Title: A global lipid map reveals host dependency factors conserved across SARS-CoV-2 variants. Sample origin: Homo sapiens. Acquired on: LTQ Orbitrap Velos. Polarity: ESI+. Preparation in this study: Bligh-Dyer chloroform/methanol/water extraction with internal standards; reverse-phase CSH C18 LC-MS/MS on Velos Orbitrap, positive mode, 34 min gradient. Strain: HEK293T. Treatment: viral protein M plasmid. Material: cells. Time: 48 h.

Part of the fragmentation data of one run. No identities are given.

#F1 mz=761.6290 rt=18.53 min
mz,intensity
155.002,7
184.137,100
184.949,29
271.270,14
282.087,18
324.286,8
325.722,32
346.359,7
352.357,16
360.275,11
403.278,14
428.019,5
486.395,11
505.310,29
520.424,12
523.325,10
544.368,7
562.441,26
575.657,44
576.595,29
578.554,29
618.505,10
620.581,45
621.827,14
641.757,12
668.723,8
686.106,15
702.625,51
703.489,11
708.672,21
709.525,8
718.663,36
719.625,18
726.736,25
743.623,81
744.267,36

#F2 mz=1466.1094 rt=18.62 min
mz,intensity
732.574,67
733.635,100
734.618,50
746.597,9
747.632,16
748.616,6
916.645,6
1407.065,7

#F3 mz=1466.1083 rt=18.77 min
mz,intensity
732.577,69
733.628,100
734.604,56
746.587,10
747.731,16
748.806,7
916.667,7
1407.244,4

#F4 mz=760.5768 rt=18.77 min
mz,intensity
184.074,100
185.077,23
186.078,8
577.565,15
701.557,21

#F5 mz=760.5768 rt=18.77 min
mz,intensity
184.045,52
185.039,13
700.901,9
701.620,100

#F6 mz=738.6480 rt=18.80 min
mz,intensity
184.060,100
185.055,16
721.757,15

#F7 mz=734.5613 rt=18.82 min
mz,intensity
184.036,100
185.063,27
186.025,11
482.383,7

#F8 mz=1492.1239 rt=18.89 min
mz,intensity
732.547,61
733.579,100
734.587,51
746.624,10
747.601,14
748.615,9
758.547,60
759.617,98
760.615,54
772.789,6
773.681,11
774.674,8
916.687,5
917.598,6
942.734,5
943.731,6
1433.066,12

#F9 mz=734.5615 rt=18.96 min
mz,intensity
184.090,100
185.090,27
186.094,13
482.512,6

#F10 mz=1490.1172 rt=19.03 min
mz,intensity
731.945,8
732.563,84
746.582,11
758.559,100
772.559,15
915.479,5
941.697,5
1431.142,4

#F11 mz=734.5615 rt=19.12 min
mz,intensity
184.009,100
184.991,29
186.027,13

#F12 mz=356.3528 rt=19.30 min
mz,intensity
83.117,5
88.011,14
246.224,9
338.414,100
356.358,59
